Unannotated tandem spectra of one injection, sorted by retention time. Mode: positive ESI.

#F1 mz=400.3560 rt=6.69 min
99.0984=7; 121.0844=8; 147.1236=7; 164.1093=7; 172.0893=6; 178.8720=7; 196.1237=9; 201.1185=6; 207.1419=9; 248.0892=6; 266.0648=6; 270.1037=9; 307.1400=6; 309.1463=6; 323.1163=7; 339.2185=14; 398.3438=59; 400.3575=100

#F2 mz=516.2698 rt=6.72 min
152.1068=75; 159.1227=16; 185.1358=16; 195.0865=20; 203.1161=16; 273.1176=30; 301.1490=18; 323.2285=15; 329.1538=17; 345.1414=73; 345.1849=15; 346.1471=31; 347.1557=20; 359.1569=100; 360.1620=30; 469.2221=19; 484.2444=66; 485.2503=38

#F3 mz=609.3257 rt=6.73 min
126.0900=16; 150.0929=18; 168.1033=32; 169.1041=16; 180.1059=26; 275.1779=28; 289.1476=13; 293.1845=31; 301.1486=13; 317.1461=38; 318.1476=24; 331.1698=22; 361.1736=19; 466.2342=13; 468.2483=27; 484.2411=100; 485.2485=27; 486.2626=17

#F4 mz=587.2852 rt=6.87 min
101.1009=14; 110.0715=16; 121.1040=15; 140.0789=14; 147.0471=14; 184.1150=13; 198.1022=13; 227.1001=13; 270.9470=15; 281.1375=14; 287.0145=14; 297.1289=13; 299.1402=100; 300.1415=25; 465.2226=18; 471.2514=13; 585.2664=31; 587.2851=61

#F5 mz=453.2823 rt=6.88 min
161.1147=12; 199.1474=27; 221.7904=14; 224.0816=17; 229.0753=13; 255.1516=13; 257.2109=12; 265.8433=14; 277.1330=15; 289.2397=13; 333.2247=12; 339.2104=13; 351.2479=14; 375.2508=13; 394.2719=12; 401.1396=17; 451.2647=49; 453.2813=100

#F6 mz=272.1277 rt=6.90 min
115.0553=27; 135.0434=28; 136.0503=8; 137.0854=5; 143.0484=31; 144.0499=10; 150.0972=6; 157.0382=5; 159.0433=8; 171.0441=28; 173.0609=16; 201.0549=100; 201.0863=6; 202.0579=11; 203.0904=6; 205.1094=6; 221.0950=6; 272.1262=13

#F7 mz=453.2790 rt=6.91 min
131.0874=21; 165.0362=12; 169.1045=12; 190.1455=12; 201.1631=17; 246.1014=12; 295.1480=20; 316.1078=12; 324.2420=20; 341.2408=17; 352.1790=15; 358.1842=12; 391.2443=20; 393.2570=40; 397.3155=14; 451.2636=100; 451.3074=23; 453.2823=68

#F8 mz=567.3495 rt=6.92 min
120.0813=7; 144.1854=7; 180.1016=100; 181.1072=31; 187.1478=7; 257.1703=10; 273.1565=7; 294.0987=8; 299.1745=13; 301.6978=8; 305.1846=10; 317.2079=8; 368.1313=9; 430.3310=8; 449.1720=7; 490.3578=8; 527.3340=18; 528.3392=11

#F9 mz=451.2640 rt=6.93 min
137.0603=9; 143.0895=9; 145.0989=15; 150.1337=13; 161.1348=11; 199.1476=16; 215.1752=11; 310.2609=14; 311.2601=11; 316.2068=10; 322.1634=10; 349.2315=11; 351.1775=10; 355.2602=10; 373.2336=12; 375.2504=13; 391.2357=9; 451.2658=100

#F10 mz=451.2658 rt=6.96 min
110.0734=8; 143.0872=9; 147.1144=9; 159.1200=14; 168.1031=10; 178.0591=8; 231.1738=13; 235.1651=10; 295.1578=9; 295.1987=8; 302.1918=9; 337.2483=9; 349.2346=14; 351.1750=11; 351.2504=8; 387.1884=8; 449.2568=14; 451.2662=100

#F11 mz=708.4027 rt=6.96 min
121.0251=22; 121.0907=15; 146.0621=27; 180.1033=18; 198.1815=24; 347.1336=21; 352.9482=14; 393.2718=14; 405.1664=16; 466.2069=28; 467.2066=14; 526.2946=15; 558.2485=18; 581.4410=14; 583.1631=14; 690.3476=16; 706.4097=19; 708.4041=100

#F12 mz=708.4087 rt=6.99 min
94.0626=15; 222.1861=14; 285.1279=20; 303.0908=20; 310.1675=16; 319.1758=16; 322.1443=16; 336.1472=16; 340.2261=14; 398.9843=15; 455.2192=17; 465.2180=15; 466.1995=21; 496.1142=15; 536.8027=16; 705.3975=29; 706.4022=18; 708.4056=100

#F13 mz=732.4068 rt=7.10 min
110.0728=8; 146.0602=8; 149.1346=6; 222.1834=13; 224.1947=6; 240.1123=8; 279.1303=17; 283.1230=7; 285.1374=15; 313.1149=6; 321.1470=10; 364.1646=7; 447.1334=6; 449.1822=11; 466.2059=17; 525.1210=7; 547.7876=7; 732.4092=100

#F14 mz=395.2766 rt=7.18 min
110.0736=11; 132.0253=11; 133.0665=11; 136.9279=11; 169.8074=12; 221.0706=11; 227.0612=13; 258.1642=11; 271.1597=15; 272.1196=18; 333.2411=20; 335.2877=13; 339.1459=11; 367.1858=12; 392.2874=13; 393.1974=13; 393.2578=98; 395.2757=100

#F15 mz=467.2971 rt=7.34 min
135.1143=13; 147.1214=14; 149.1378=14; 163.1491=14; 173.1294=13; 175.1495=14; 182.1052=10; 250.1118=13; 267.2323=10; 303.0731=10; 321.1671=12; 323.2575=13; 337.0242=10; 338.3046=10; 365.2619=20; 389.2551=12; 407.2784=13; 467.2968=100

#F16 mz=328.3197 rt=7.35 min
105.0803=10; 126.0865=10; 135.0200=11; 135.1202=10; 146.1057=10; 156.0879=10; 159.1173=9; 165.0769=10; 173.0955=9; 186.2225=16; 188.1648=21; 189.0532=10; 207.1382=11; 209.1428=9; 298.1174=10; 305.1703=10; 305.2085=9; 328.3186=100

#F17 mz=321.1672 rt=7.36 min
110.0641=16; 113.0102=13; 123.0453=18; 123.1224=13; 142.0595=17; 152.0566=14; 152.0763=16; 184.0473=14; 187.1522=23; 205.0525=13; 218.0759=14; 219.1045=14; 221.0744=13; 225.1270=14; 226.1482=13; 255.0719=13; 310.6818=14; 321.1652=100

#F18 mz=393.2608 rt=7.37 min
121.1038=13; 125.0176=8; 133.1028=8; 137.0580=10; 147.1187=12; 199.1431=9; 201.1649=14; 213.1613=10; 225.0882=8; 231.1295=8; 281.1796=12; 302.0674=8; 327.2676=10; 333.2372=16; 339.0887=17; 355.2589=16; 373.2805=8; 393.2591=100

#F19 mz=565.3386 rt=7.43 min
92.9096=20; 122.0998=34; 148.0756=36; 149.1360=31; 150.0915=38; 180.1019=33; 239.1261=20; 247.1805=22; 273.1583=41; 291.1715=100; 293.1813=20; 337.2446=21; 376.2727=20; 383.1567=19; 520.3016=22; 525.2053=20; 563.3333=24; 565.3420=19

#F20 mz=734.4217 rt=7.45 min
146.0657=9; 155.0669=6; 224.2037=9; 225.2070=7; 258.1386=8; 288.1403=7; 321.1524=10; 343.1882=8; 373.1718=7; 393.2577=7; 420.2080=7; 435.2606=7; 435.2678=7; 438.2201=10; 466.2153=16; 467.2245=9; 718.4258=7; 734.4250=100

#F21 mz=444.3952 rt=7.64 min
95.0913=6; 145.1003=9; 151.0762=17; 152.0781=9; 154.8839=6; 156.0786=9; 166.1096=9; 169.1270=7; 176.1548=7; 187.1103=7; 264.2199=6; 308.1302=8; 359.3175=11; 373.3232=100; 374.3234=30; 375.3318=7; 375.3642=7; 444.3937=99

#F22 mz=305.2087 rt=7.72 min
92.0591=8; 94.0435=7; 95.0875=8; 96.0921=7; 97.0629=6; 107.0841=7; 111.1272=7; 115.0524=7; 122.0357=11; 137.0603=100; 138.0619=9; 143.1493=8; 147.1227=8; 174.8828=8; 191.1812=8; 230.8661=8; 233.0154=7; 243.1392=11

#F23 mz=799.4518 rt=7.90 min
309.2576=3; 331.1310=4; 337.2582=3; 355.2626=8; 373.2729=15; 387.1941=5; 391.2837=12; 392.2854=8; 401.2508=3; 409.1751=100; 410.1769=30; 411.1786=4; 412.4273=4; 413.2665=85; 414.2686=15; 431.2666=4; 605.3961=4; 795.6326=3

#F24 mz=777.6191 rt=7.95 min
147.1142=7; 309.2606=15; 327.2708=7; 331.1300=29; 337.2551=7; 355.2620=12; 371.2618=10; 373.2717=24; 387.1914=22; 388.1983=9; 389.2329=8; 393.2555=13; 413.2548=8; 413.2797=8; 437.1934=36; 438.2021=10; 439.1937=7; 777.6199=100

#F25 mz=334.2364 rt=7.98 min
105.0702=16; 123.0461=23; 131.9633=14; 133.1029=14; 151.1070=25; 159.1174=18; 177.0127=15; 180.0669=14; 181.0821=14; 188.0707=16; 203.0761=15; 203.1922=14; 228.0711=13; 228.9666=14; 237.8059=17; 292.0975=15; 302.2399=14; 334.2368=100

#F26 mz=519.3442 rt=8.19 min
68.9010=7; 107.0871=7; 119.0878=8; 141.0667=100; 156.0732=6; 165.0573=9; 171.1131=13; 213.1647=7; 215.1369=6; 235.1233=6; 307.2244=10; 417.3147=16; 459.3185=12; 460.3527=6; 501.3248=6; 517.3528=23; 517.3861=13; 519.3448=96

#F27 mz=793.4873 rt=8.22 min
375.2533=3; 379.2821=28; 380.2884=8; 437.1947=100; 438.1986=31; 439.2037=4

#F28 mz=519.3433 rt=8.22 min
77.8773=6; 109.1032=9; 135.1192=7; 141.0661=100; 142.0688=11; 145.0273=7; 148.0470=6; 161.1321=8; 184.0755=15; 401.2800=7; 417.3099=21; 437.1934=7; 459.3219=7; 460.3307=6; 487.3616=7; 517.3486=14; 517.3903=20; 519.3450=92

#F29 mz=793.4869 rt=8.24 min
379.2815=14; 437.1947=100; 438.1974=31; 439.2004=6

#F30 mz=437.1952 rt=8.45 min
107.0886=6; 109.1033=4; 161.1326=6; 243.2341=5; 259.1006=6; 268.2688=9; 295.1524=7; 299.2603=27; 303.1219=9; 321.1674=7; 333.2358=14; 351.2205=6; 375.2504=19; 376.2545=8; 377.2552=5; 429.2281=5; 435.2726=100; 437.1925=84

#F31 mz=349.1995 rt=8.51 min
123.0433=21; 131.0727=9; 139.0625=10; 147.0451=9; 157.1060=9; 159.0304=9; 163.0759=10; 177.1564=8; 191.1729=9; 192.1387=9; 197.1024=17; 216.1432=9; 234.1673=10; 235.1447=10; 249.0079=10; 275.1661=8; 285.2903=9; 349.2007=100

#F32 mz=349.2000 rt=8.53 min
123.0488=27; 124.0489=17; 124.0755=11; 137.0598=16; 137.0936=12; 146.0707=12; 152.0452=11; 181.1607=11; 182.0930=14; 185.1366=11; 205.1362=11; 214.0712=11; 215.1749=11; 217.1387=14; 219.0350=14; 229.1074=17; 303.2412=11; 349.1985=100

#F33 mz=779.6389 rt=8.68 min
119.0824=8; 226.1135=6; 327.1710=6; 329.1695=6; 338.2992=7; 365.2583=7; 373.2375=5; 386.7206=5; 431.2495=7; 435.2926=5; 437.1952=7; 455.2933=5; 459.2482=7; 460.3479=6; 467.2642=6; 497.2288=6; 777.6192=25; 779.6381=100

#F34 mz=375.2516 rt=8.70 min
107.0869=42; 119.0864=41; 135.1183=35; 145.0992=29; 147.1179=39; 149.1325=43; 159.1173=31; 161.1338=42; 173.1305=29; 175.1470=31; 201.1641=31; 217.1973=37; 229.1960=32; 337.2552=30; 339.2752=30; 357.2790=54; 358.2874=29; 375.2553=100

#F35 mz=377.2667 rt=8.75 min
95.0865=31; 109.1015=43; 121.1035=52; 135.1154=31; 147.1178=64; 149.1321=40; 159.1174=37; 161.1325=59; 173.1323=42; 189.1629=53; 195.1430=45; 215.1813=44; 229.1966=36; 339.2692=36; 357.2750=75; 358.2841=37; 375.2518=41; 377.2653=100

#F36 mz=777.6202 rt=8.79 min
155.0994=5; 192.1248=6; 240.2676=7; 242.1487=5; 280.1265=6; 288.0870=6; 291.1904=5; 304.1483=5; 318.1941=5; 354.2090=5; 393.2604=5; 434.2594=6; 437.1969=6; 451.2126=6; 570.3098=7; 764.6728=5; 775.6057=9; 777.6239=100

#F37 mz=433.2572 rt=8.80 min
113.0623=6; 119.0851=8; 133.1000=7; 149.1325=7; 183.1180=7; 248.2054=6; 264.2722=9; 295.1557=8; 329.2076=7; 331.2196=10; 333.2436=7; 339.1063=6; 355.2190=10; 357.2345=8; 373.2312=7; 375.2589=10; 431.2380=10; 433.2561=100

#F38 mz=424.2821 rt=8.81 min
134.1098=12; 157.1035=13; 165.0944=12; 195.9152=12; 203.1903=11; 221.0161=12; 233.0431=11; 234.0333=12; 249.1458=12; 252.2692=100; 253.2723=19; 268.1247=11; 270.2775=27; 299.1382=14; 317.1418=11; 318.9249=12; 350.2491=17; 391.2652=11

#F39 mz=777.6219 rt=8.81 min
109.1021=6; 133.0622=7; 165.1696=8; 173.0871=8; 199.1854=8; 347.2159=8; 375.2516=9; 377.2077=6; 387.1046=6; 433.2669=6; 437.1932=12; 451.2159=8; 451.2718=6; 451.3923=7; 552.4652=7; 564.3711=8; 775.6078=14; 777.6235=100

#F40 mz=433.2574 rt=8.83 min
105.0727=13; 119.0857=16; 120.0906=14; 135.0856=14; 141.0732=16; 145.1016=15; 157.1012=11; 195.1367=13; 225.1041=12; 257.1184=12; 285.1560=11; 322.2530=12; 329.2104=11; 357.2372=16; 373.2375=17; 375.2469=20; 431.2417=27; 433.2581=100

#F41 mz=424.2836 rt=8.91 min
88.0121=15; 117.0742=12; 119.0938=16; 133.0968=12; 145.1076=19; 151.0767=20; 160.1177=15; 175.1436=19; 186.0856=12; 248.1054=13; 252.2689=100; 253.2703=16; 270.2826=39; 306.1487=12; 317.9817=14; 327.2320=13; 350.2442=13; 406.2860=13

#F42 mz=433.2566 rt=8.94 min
107.0863=23; 119.0860=42; 133.0998=25; 135.0848=24; 161.1312=19; 165.0904=22; 173.1338=25; 191.1755=26; 200.1530=19; 255.1480=25; 273.2197=24; 329.2101=33; 332.2233=23; 371.2222=30; 373.2361=50; 375.2452=25; 431.2427=38; 433.2584=100

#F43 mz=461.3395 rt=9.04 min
109.1031=3; 119.0865=4; 121.1053=4; 141.0673=59; 142.0698=9; 149.0983=6; 165.0900=11; 195.0029=4; 215.1838=4; 251.0225=3; 273.2664=3; 290.2809=4; 308.2971=3; 325.2865=3; 341.1787=3; 350.2369=3; 423.2103=3; 461.3403=100

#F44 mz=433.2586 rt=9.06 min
95.0684=2; 98.9821=2; 119.0876=4; 135.0811=3; 141.0651=5; 163.1455=3; 165.0912=3; 173.0256=2; 267.1603=3; 286.1713=2; 331.2251=8; 332.2264=2; 343.2673=2; 355.2250=8; 373.2390=21; 374.2426=3; 375.2458=3; 433.2600=100

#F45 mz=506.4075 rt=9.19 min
104.1087=61; 105.1122=4; 114.0917=2; 132.1034=22; 231.1356=2; 506.4072=100

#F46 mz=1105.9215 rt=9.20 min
97.0651=1; 135.0554=1; 227.1817=1; 298.0505=1; 309.0457=1; 327.0558=1; 489.9067=1; 494.2765=1; 495.1900=1; 499.1007=1; 507.4261=1; 524.9266=1; 542.3923=1; 561.9460=1; 907.6650=1; 974.5919=1; 1020.8528=1; 1105.9218=100

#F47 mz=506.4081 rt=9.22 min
104.1087=65; 105.1115=4; 132.1028=23; 506.4074=100

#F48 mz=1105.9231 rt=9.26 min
109.1021=1; 128.0725=1; 155.0698=1; 159.1163=1; 234.1400=1; 260.1297=1; 277.2133=1; 299.1840=1; 315.1910=1; 324.2828=1; 353.2783=1; 381.1211=1; 561.4552=2; 674.5439=1; 697.7183=1; 730.0173=1; 1024.8864=1; 1105.9230=100

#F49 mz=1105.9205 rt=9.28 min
155.0721=2; 223.1399=1; 261.1274=1; 323.1631=1; 387.3040=1; 393.2515=1; 459.1664=1; 534.9225=1; 554.2512=1; 561.4272=2; 561.5331=1; 620.0336=1; 634.8110=2; 784.5950=1; 793.8751=1; 1103.5944=2; 1103.9135=5; 1105.9211=100

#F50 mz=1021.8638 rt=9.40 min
95.0895=3; 133.1013=4; 141.0526=4; 155.0703=9; 298.6822=4; 409.2554=6; 470.0322=4; 485.2846=4; 581.1510=4; 592.2827=4; 593.2796=5; 619.3364=4; 632.8148=4; 698.5007=4; 791.4973=4; 1019.8458=100; 1019.9775=11; 1021.8630=99

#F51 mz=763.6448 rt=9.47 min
145.0968=1; 155.0694=1; 215.1382=1; 227.1546=1; 229.1529=1; 293.2077=1; 318.2545=1; 419.2721=3; 420.2794=2; 421.2801=1; 433.2552=1; 437.1943=1; 437.2890=1; 479.1908=1; 677.3707=1; 745.6398=1; 761.6281=27; 763.6428=100

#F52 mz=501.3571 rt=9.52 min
109.1039=8; 121.1006=5; 123.1075=4; 135.1206=8; 149.1329=7; 160.0762=6; 161.1348=9; 178.1686=4; 179.1437=4; 233.1040=5; 238.1445=5; 239.1333=5; 259.0505=5; 270.0031=4; 345.2044=5; 499.3333=9; 499.3768=11; 501.3567=100

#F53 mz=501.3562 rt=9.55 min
104.1091=5; 109.1015=8; 120.0884=8; 135.1159=6; 141.0619=6; 147.1352=5; 159.1205=5; 166.0009=5; 166.0905=5; 169.1090=5; 178.0909=7; 221.9508=5; 224.0907=15; 247.0760=6; 272.2545=5; 345.1838=6; 499.3731=13; 501.3536=100

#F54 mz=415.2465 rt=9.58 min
95.0869=28; 105.0697=19; 109.1020=20; 113.0602=38; 119.0878=29; 131.0849=25; 133.1017=35; 135.0774=31; 145.1042=26; 147.1177=25; 157.1012=23; 159.1124=26; 163.1502=24; 177.0869=23; 245.1912=20; 313.2170=31; 314.2208=21; 415.2423=100

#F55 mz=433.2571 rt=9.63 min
133.1030=36; 145.1072=24; 147.1221=18; 159.1147=16; 187.1468=17; 199.1524=19; 255.2118=27; 271.2074=26; 273.2265=17; 280.0865=21; 295.1530=31; 313.2139=29; 331.2308=22; 373.2353=29; 375.2532=29; 415.2470=34; 416.2444=30; 433.2544=100

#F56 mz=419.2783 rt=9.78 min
119.0858=4; 123.1177=4; 135.1162=7; 147.1175=6; 159.1195=5; 160.1216=4; 161.1320=4; 163.1120=4; 187.1478=5; 201.1628=4; 315.2291=21; 316.2308=7; 317.2486=9; 339.2271=6; 357.2422=11; 417.2622=91; 417.3387=7; 419.2782=100

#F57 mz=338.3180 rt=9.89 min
145.1003=12; 147.1157=12; 159.1194=9; 161.1318=12; 163.1459=9; 171.0014=8; 174.9900=12; 177.0188=8; 199.0091=9; 215.1862=10; 257.1430=14; 268.3007=100; 269.3040=25; 273.1145=8; 310.3250=9; 323.2804=10; 336.3041=20; 338.3182=66

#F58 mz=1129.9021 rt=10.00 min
149.1326=4; 163.1486=3; 169.1230=3; 177.1654=3; 195.1377=4; 209.1533=3; 223.1698=3; 249.1850=3; 263.2014=4; 323.2734=5; 341.2844=14; 342.2876=4; 359.2959=100; 360.2982=24; 361.3005=4

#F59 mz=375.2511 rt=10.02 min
120.0825=5; 121.1010=10; 135.0735=4; 135.1190=6; 139.0721=5; 189.1605=8; 192.0143=4; 205.1227=6; 207.1361=5; 217.1978=6; 230.2021=4; 249.1840=5; 317.2476=5; 323.2800=5; 332.6832=4; 347.2534=6; 373.0530=5; 375.2504=100

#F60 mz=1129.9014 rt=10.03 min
149.1332=3; 163.1484=3; 169.1227=5; 177.1638=3; 195.1387=5; 209.1552=3; 223.1687=4; 235.1702=3; 249.1862=4; 323.2743=5; 341.2844=19; 342.2882=4; 359.2951=100; 360.2979=26; 361.3011=4

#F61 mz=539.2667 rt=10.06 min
142.9949=2; 151.0758=2; 165.0936=3; 174.1174=3; 255.0967=3; 273.1143=3; 287.2008=2; 301.1407=3; 314.1422=3; 337.2030=2; 415.2496=2; 421.2369=4; 433.2618=2; 437.3396=2; 480.2516=5; 481.2633=3; 482.2519=2; 539.2667=100

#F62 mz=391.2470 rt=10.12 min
95.1030=11; 109.1030=16; 123.0479=12; 135.1168=17; 149.0241=27; 149.1342=27; 161.1324=15; 187.1867=14; 199.0886=10; 214.1291=11; 221.1875=12; 279.0630=10; 282.2765=11; 324.1967=12; 331.2254=31; 361.2032=11; 379.2218=10; 391.2480=100

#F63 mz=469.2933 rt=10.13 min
98.9859=30; 123.0823=3; 155.0114=100; 156.0121=3; 173.0204=17; 229.0484=8; 239.2445=4; 411.3288=3

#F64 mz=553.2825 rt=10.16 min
149.1350=3; 227.0947=3; 421.2651=3; 453.2763=4; 465.2325=6; 466.2309=3; 481.2625=3; 482.2492=3; 509.2563=14; 510.2544=6; 525.2902=9; 526.2822=3; 527.3003=3; 535.2747=4; 551.2711=4; 551.3562=59; 551.4568=4; 553.2830=100

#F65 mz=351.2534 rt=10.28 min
98.9760=17; 109.0668=6; 109.1000=7; 121.0736=7; 123.0855=6; 131.0863=6; 133.1045=6; 142.0814=6; 176.1472=5; 177.1643=6; 178.9946=6; 180.1479=6; 193.1650=6; 241.1816=6; 282.3169=11; 291.2401=6; 339.7290=6; 351.2496=100

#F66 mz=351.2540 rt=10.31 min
93.0787=7; 133.0987=9; 140.0864=9; 144.0644=7; 165.1303=9; 177.1327=8; 179.1432=8; 187.0128=6; 197.0969=7; 255.1255=6; 261.2370=6; 269.2198=6; 282.3181=15; 297.2207=9; 314.2074=6; 335.2589=11; 339.2165=7; 351.2515=100

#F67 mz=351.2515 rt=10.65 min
117.0720=12; 123.0808=35; 124.0872=17; 135.1188=18; 164.1177=12; 179.1436=100; 180.1442=28; 180.1666=17; 183.9806=11; 187.1187=12; 203.0302=11; 248.2002=13; 271.2520=12; 275.2014=14; 293.2119=21; 313.2952=12; 349.2325=15; 349.2733=35

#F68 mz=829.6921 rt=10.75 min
136.1271=1; 164.0085=1; 180.1018=1; 299.2541=1; 309.2146=1; 321.2399=1; 337.2080=1; 383.1381=1; 392.3124=1; 459.2524=1; 529.2534=1; 530.3375=1; 531.3528=1; 531.3830=1; 533.2821=3; 534.2853=1; 677.4905=1; 829.6918=100

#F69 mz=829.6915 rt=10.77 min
184.0694=1; 321.2385=1; 342.3142=1; 355.2138=1; 373.2352=1; 398.2674=1; 437.2183=1; 461.3085=1; 493.2438=1; 529.2975=1; 529.3325=1; 531.3679=1; 532.2745=1; 532.3632=2; 533.2894=3; 534.2966=2; 535.3420=1; 829.6911=100

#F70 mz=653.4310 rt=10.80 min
185.0116=9; 215.0602=20; 271.0853=20; 273.0809=9; 321.2404=28; 350.1547=11; 352.1709=22; 353.1771=32; 355.1799=27; 370.1904=11; 371.1898=100; 372.1923=26; 373.1905=46; 374.1899=15; 375.1838=18; 391.1983=8; 651.4285=10; 653.4288=20

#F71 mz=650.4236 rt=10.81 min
215.0576=10; 271.0856=11; 289.0934=10; 321.2403=46; 322.2441=14; 332.1448=12; 334.1605=10; 349.2343=12; 350.1560=17; 351.1605=11; 352.1712=27; 353.1777=48; 355.1814=11; 370.1926=29; 371.1888=100; 372.1922=19; 373.1893=23; 650.4248=11

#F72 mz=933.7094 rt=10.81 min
337.2064=9; 355.2162=20; 356.2207=6; 373.2267=13; 635.4599=100; 636.4597=43; 637.4630=11

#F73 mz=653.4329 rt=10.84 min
198.1295=14; 215.0583=10; 321.2408=30; 337.2080=32; 350.1539=10; 352.1726=11; 353.1775=40; 354.1811=12; 355.2151=41; 358.2644=28; 359.2635=12; 370.1920=18; 371.1911=100; 372.1938=21; 373.1877=21; 373.2274=21; 374.1901=11; 651.4333=10

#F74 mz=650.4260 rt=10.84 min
215.0598=11; 285.0766=12; 321.2415=60; 322.2490=13; 349.2397=14; 350.1558=15; 350.2694=14; 351.1634=14; 352.1786=26; 353.1788=46; 355.1862=10; 370.1923=23; 371.1886=100; 372.1944=21; 373.1958=13; 647.4308=11; 648.4448=11; 650.4267=12

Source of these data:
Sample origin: Homo sapiens
Acquired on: maXis
Study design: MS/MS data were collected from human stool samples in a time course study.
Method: maXis instrument, MS/MS
Material: stool
Project: Human Stool Study from Human Stool
Accession: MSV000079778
